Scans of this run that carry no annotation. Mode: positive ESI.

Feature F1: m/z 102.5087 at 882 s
88.0227: 100
79.0180: 60
91.0008: 54
92.0000: 26
97.0276: 18
101.0055: 17
81.9964: 16
90.0246: 14
100.0005: 12
80.0204: 11
82.9932: 10
81.0144: 10
74.9297: 7
80.9282: 6
93.0019: 6
87.9740: 6
100.0925: 4
88.0788: 4

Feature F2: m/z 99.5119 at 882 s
97.0088: 100
88.0051: 67
89.0012: 49
88.0884: 30
96.0121: 29
87.0034: 19
90.9971: 12

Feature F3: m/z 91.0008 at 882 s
88.0028: 100
89.0021: 53
78.9986: 32
87.0030: 29
85.0275: 17
83.0180: 8

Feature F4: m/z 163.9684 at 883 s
163.9680: 100
121.9656: 48
140.9510: 44
123.9664: 33
150.9503: 20
78.9513: 14
133.9557: 14
84.9556: 13
132.9533: 12
119.9802: 10
120.9785: 10
83.9979: 9
137.9865: 9
143.9939: 8
130.9602: 8
117.9639: 7
155.9904: 7
142.9529: 7
139.9793: 7
158.9587: 7
124.9593: 6
141.9532: 6
116.9889: 6

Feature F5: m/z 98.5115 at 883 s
87.0025: 100
77.9980: 30
96.0102: 22
78.9972: 10
88.0030: 9
84.0012: 7
86.0099: 7

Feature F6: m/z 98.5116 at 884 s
87.0038: 100
96.0086: 92
77.9997: 33
88.0215: 13
88.0045: 12
88.9996: 11
86.0061: 11
97.0084: 11
95.0081: 10
90.9430: 8

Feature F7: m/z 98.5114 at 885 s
87.0038: 100
96.0114: 31
77.9974: 29
97.0087: 19
88.0021: 11
86.0032: 9
93.9997: 8
78.9975: 7
77.0016: 6
90.9477: 6

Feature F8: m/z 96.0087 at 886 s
92.9983: 100
94.0115: 9
74.9870: 8
84.9933: 8
83.9905: 7
86.0069: 7
92.0031: 7
85.0055: 7

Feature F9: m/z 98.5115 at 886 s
87.0043: 100
96.0093: 83
77.9991: 50
97.0108: 19
89.0069: 13
82.9954: 10
78.9974: 9
88.0034: 8
85.9957: 7

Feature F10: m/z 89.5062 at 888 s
87.0036: 100
77.9979: 20
77.0025: 6
86.0074: 3

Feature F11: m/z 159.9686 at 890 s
159.9695: 100
121.9632: 99
128.9490: 86
123.9647: 58
146.9625: 45
136.9542: 44
118.9409: 37
117.9557: 32
135.9487: 31
131.9631: 29
115.9775: 25
90.9473: 24
105.9582: 23
144.9806: 23
153.9584: 23
98.9754: 21
155.9722: 21
142.9556: 20
141.9608: 18
84.9629: 18
133.9881: 18
116.9700: 17
132.9793: 16
135.9804: 15
142.0322: 14
122.9681: 14
136.0507: 13
110.9568: 13
132.9441: 12
89.9376: 11
97.9693: 10
102.9448: 10
108.9653: 10
130.0349: 10
113.9640: 10
143.9950: 10

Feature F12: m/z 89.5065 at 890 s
87.0037: 100
77.9989: 27
86.0052: 14
82.9975: 6
76.9996: 4

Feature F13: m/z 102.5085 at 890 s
79.0180: 100
88.0233: 52
97.0378: 11
81.0135: 10
97.0246: 10
90.9993: 9
89.9648: 7
92.1236: 4

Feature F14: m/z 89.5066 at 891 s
87.0036: 100
77.9982: 24
82.9952: 6
86.0049: 5

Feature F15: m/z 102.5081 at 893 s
88.0219: 100
79.0182: 52
91.0029: 12
100.0029: 8

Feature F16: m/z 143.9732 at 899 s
121.9643: 100
131.9585: 22
123.9631: 11
113.9665: 5
97.9807: 5
107.9497: 5
118.9410: 5
103.9466: 4

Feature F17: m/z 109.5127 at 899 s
87.0039: 100
77.9994: 39
96.0096: 35
99.9482: 25
88.0031: 8
90.9460: 7
97.9503: 5
100.9442: 4
81.9396: 3
78.0603: 3
97.0007: 3
82.9947: 3
89.9377: 2
102.1083: 2

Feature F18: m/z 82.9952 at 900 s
77.9983: 100

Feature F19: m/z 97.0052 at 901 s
87.0027: 100
77.9977: 22
90.9439: 12
77.0017: 12
86.0026: 9
74.9333: 9
88.0047: 9

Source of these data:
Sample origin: Citrus sinensis
Mass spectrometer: maXis 4G
Material: leaf
Extract: ethanol
Strain: Valencia orange
Study: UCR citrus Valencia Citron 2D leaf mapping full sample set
